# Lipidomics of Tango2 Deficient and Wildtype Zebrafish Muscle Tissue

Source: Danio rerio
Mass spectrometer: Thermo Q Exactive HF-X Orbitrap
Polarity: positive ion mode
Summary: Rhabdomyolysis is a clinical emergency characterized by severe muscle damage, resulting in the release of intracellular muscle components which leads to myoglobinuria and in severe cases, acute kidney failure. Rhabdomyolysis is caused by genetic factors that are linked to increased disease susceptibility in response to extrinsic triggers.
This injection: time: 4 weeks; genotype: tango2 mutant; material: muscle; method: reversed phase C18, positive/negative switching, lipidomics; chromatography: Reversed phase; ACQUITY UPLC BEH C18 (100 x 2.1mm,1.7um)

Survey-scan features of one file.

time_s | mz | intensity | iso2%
980 | 619.6023 | 1.7e7 | -
980 | 563.5402 | 1.5e7 | -
980 | 993.8251 | 1.0e7 | 29
980 | 1028.9222 | 6.8e6 | -
980 | 1124.9805 | 5.9e6 | -
981 | 565.5559 | 3.7e7 | 9
981 | 977.8490 | 2.6e7 | -
981 | 967.8097 | 2.0e7 | -
981 | 1003.9111 | 8.9e6 | -
982 | 951.8354 | 5.3e7 | -
982 | 593.5864 | 1.8e7 | -
982 | 537.5232 | 1.2e7 | -
982 | 838.8247 | 9.2e6 | -
982 | 890.8561 | 8.6e6 | -
982 | 1074.9432 | 8.6e6 | -
982 | 589.5556 | 5.7e6 | -
982 | 915.7787 | 4.6e6 | -
982 | 843.7792 | 3.7e6 | -
984 | 701.6468 | 1.1e7 | -
985 | 703.6598 | 1.5e7 | 22
985 | 645.6294 | 5.6e6 | -
986 | 1048.9276 | 5.1e7 | 42
988 | 677.6435 | 3.1e7 | 12
988 | 579.5708 | 7.9e6 | -
988 | 1043.9403 | 4.5e6 | -
989 | 991.8650 | 2.7e7 | -
989 | 1096.9190 | 2.3e7 | -
989 | 715.6599 | 2.2e7 | -
989 | 713.6446 | 2.0e7 | -
989 | 621.6169 | 7.3e6 | -
989 | 551.5384 | 7.0e6 | -
989 | 1027.8668 | 6.4e6 | -
989 | 908.7768 | 6.4e6 | -
989 | 721.6146 | 4.3e6 | -
990 | 965.8512 | 8.3e7 | 26
990 | 981.8244 | 3.4e7 | 23
990 | 1016.9189 | 2.3e7 | 20
990 | 943.8674 | 1.3e7 | -
993 | 955.8090 | 3.6e7 | 28
993 | 1070.9036 | 2.0e7 | 41
993 | 1851.7277 | 6.6e6 | -
993 | 1877.7435 | 5.6e6 | 95
993 | 1004.9563 | 5.0e6 | -
993 | 1856.6786 | 4.5e6 | -
993 | 951.8860 | 3.8e6 | -
994 | 990.9053 | 2.7e7 | 20
994 | 992.8671 | 2.1e7 | -
994 | 1007.8386 | 1.2e7 | 34
994 | 924.8674 | 9.1e6 | -
994 | 1042.9346 | 7.8e6 | -
994 | 609.5728 | 6.5e6 | -
994 | 843.7306 | 3.7e6 | -
994 | 978.9378 | 3.7e6 | -
996 | 1088.9592 | 2.3e7 | -
996 | 913.8199 | 1.7e7 | -
996 | 1098.9268 | 8.7e6 | -
996 | 1044.8908 | 8.4e6 | -
996 | 929.7907 | 5.8e6 | -
997 | 384.3260 | 8.1e6 | -
997 | 607.6014 | 7.2e6 | -
997 | 918.7571 | 7.1e6 | -
997 | 880.7463 | 6.9e6 | -
997 | 946.7894 | 5.9e6 | -
997 | 915.8229 | 5.3e6 | -
997 | 817.6798 | 3.9e6 | -
997 | 756.5545 | 3.8e6 | -
997 | 1114.9778 | 3.7e6 | -
998 | 920.7719 | 1.1e7 | -
998 | 1205.1363 | 4.7e6 | -
998 | 851.7138 | 4.3e6 | -
998 | 282.2793 | 3.9e6 | -
1000 | 1062.9435 | 5.1e7 | -
1000 | 1018.8816 | 7.2e6 | -
1000 | 1033.8537 | 3.8e6 | -
1001 | 717.6759 | 2.1e7 | 17
1001 | 739.6607 | 5.7e6 | -
1001 | 744.6959 | 4.3e6 | -
1001 | 1067.8967 | 3.7e6 | -
1002 | 1038.9415 | 6.8e7 | -
1002 | 691.6598 | 3.4e7 | 11
1002 | 242.2843 | 1.4e7 | -
1002 | 1153.0128 | 6.3e6 | -
1002 | 727.6597 | 4.4e6 | -
1004 | 1037.9311 | 5.9e7 | -
1004 | 368.4253 | 7.2e6 | -
1004 | 925.8912 | 6.2e6 | -
1004 | 1041.8824 | 6.1e6 | -
1004 | 635.6323 | 5.5e6 | -
1004 | 1043.8928 | 4.7e6 | -
1005 | 665.5988 | 1.5e7 | -
1005 | 1126.9958 | 9.3e6 | 37
1005 | 1030.9334 | 7.4e6 | -
1005 | 633.6172 | 5.9e6 | -
1005 | 1041.9502 | 5.1e6 | -
1006 | 979.8660 | 2.7e7 | -
1006 | 667.6139 | 9.7e6 | -
1006 | 1084.9225 | 4.7e6 | -
1008 | 953.8513 | 5.3e7 | 28
1008 | 969.8253 | 2.2e7 | 28
1008 | 703.6598 | 2.0e7 | -
1008 | 1004.9211 | 1.5e7 | -
1008 | 995.8408 | 1.1e7 | 30
1008 | 647.6350 | 1.1e7 | -
1008 | 619.6029 | 1.0e7 | -
1008 | 1005.8787 | 7.3e6 | -
1008 | 892.8717 | 7.2e6 | -
1008 | 938.8858 | 5.7e6 | -
1008 | 1021.8559 | 3.9e6 | -
1009 | 701.6451 | 1.9e7 | -
1010 | 1064.9569 | 3.1e7 | -
1010 | 1026.9433 | 2.9e7 | -
1010 | 593.5874 | 1.3e7 | -
1010 | 681.6510 | 6.9e6 | -
1010 | 943.8099 | 4.3e6 | -
1012 | 621.6181 | 2.0e7 | -
1012 | 565.5568 | 1.1e7 | -
1012 | 918.8881 | 5.8e6 | -
1012 | 769.7077 | 5.6e6 | -
1012 | 866.8555 | 5.5e6 | -
1012 | 875.7143 | 4.6e6 | -
1012 | 1141.0075 | 4.0e6 | -
1012 | 561.5246 | 4.0e6 | -
1013 | 780.5544 | 4.4e6 | -
1016 | 1076.9595 | 1.8e7 | 44
1016 | 731.6918 | 5.1e6 | -
1017 | 715.6604 | 3.9e7 | -
1017 | 705.6748 | 8.3e6 | -
1017 | 1019.8956 | 8.2e6 | -
1017 | 743.6911 | 8.0e6 | -
1018 | 1050.9438 | 2.3e7 | -
1020 | 1015.9470 | 7.4e7 | -
1020 | 993.8824 | 3.1e7 | 29
1020 | 1009.8556 | 1.2e7 | 34
1020 | 1044.9511 | 9.6e6 | -
1020 | 1098.9350 | 7.9e6 | -
1020 | 1035.8694 | 3.7e6 | -
1024 | 967.8674 | 5.9e7 | 25
1024 | 717.6750 | 2.2e7 | -
1024 | 983.8361 | 1.9e7 | 33
1024 | 1018.9363 | 1.8e7 | 21
1024 | 1116.9909 | 8.0e6 | -
1024 | 992.9417 | 7.6e6 | -
1024 | 952.8987 | 6.7e6 | -
1025 | 1017.9570 | 1.1e7 | -
1025 | 701.6173 | 1.0e7 | -
1025 | 1072.9226 | 4.8e6 | 40
1026 | 941.8520 | 1.2e7 | 30
1026 | 957.8219 | 4.5e6 | -
1026 | 607.6028 | 4.0e6 | -
1028 | 1219.1530 | 2.6e7 | 35
1028 | 917.8546 | 2.3e7 | -
1028 | 1090.9753 | 2.1e7 | -
1028 | 635.6334 | 9.5e6 | -
1028 | 1078.9898 | 6.8e6 | -
1028 | 805.7292 | 4.8e6 | -
1030 | 1040.9594 | 6.8e7 | 30
1030 | 1195.1262 | 1.1e7 | 44
1030 | 745.7075 | 1.0e7 | 20
1030 | 1129.0128 | 5.7e6 | 35
1032 | 741.6765 | 1.0e7 | -
1032 | 1045.9094 | 5.4e6 | -
1033 | 719.6916 | 9.5e6 | -
1035 | 950.9123 | 3.9e7 | 23
1035 | 1066.9743 | 2.6e7 | 31
1035 | 1055.9792 | 5.3e6 | -
1035 | 729.6774 | 3.6e6 | -
1036 | 1002.9438 | 6.3e7 | 30
1036 | 1119.0058 | 8.6e6 | 35
1037 | 1028.9597 | 2.5e7 | 32
1037 | 703.6606 | 2.1e7 | -
1037 | 1007.8973 | 6.0e6 | -
1037 | 731.6915 | 5.1e6 | -
1037 | 675.6652 | 3.9e6 | -
1038 | 1032.9512 | 5.2e6 | -
1040 | 981.8835 | 1.5e7 | -
1040 | 997.8572 | 6.3e6 | 30
1041 | 677.6449 | 2.7e7 | 12
1041 | 1054.9753 | 7.7e6 | -
1043 | 705.6746 | 7.4e6 | -
1044 | 621.6187 | 5.9e6 | -
1044 | 1104.9910 | 5.8e6 | 41
1045 | 649.6500 | 7.8e6 | -
1048 | 1043.9790 | 1.1e7 | 15
1048 | 743.6924 | 5.7e6 | -
1048 | 1069.9934 | 4.7e6 | -
1049 | 877.7293 | 9.8e6 | -
1049 | 901.7272 | 5.0e6 | -
1051 | 806.5703 | 2.2e7 | 25
1051 | 782.5696 | 9.4e6 | -
1051 | 780.5546 | 9.1e6 | -
1051 | 756.5548 | 8.0e6 | -
1051 | 903.7435 | 7.7e6 | -
1051 | 832.5855 | 6.8e6 | -
1051 | 906.7626 | 5.4e6 | -
1053 | 1016.9595 | 2.6e7 | -
1055 | 1021.9138 | 5.2e6 | 30
1060 | 836.5451 | 4.7e6 | -
1060 | 919.7148 | 3.8e6 | -
1060 | 893.6991 | 3.6e6 | -
1091 | 806.5701 | 4.0e7 | 29
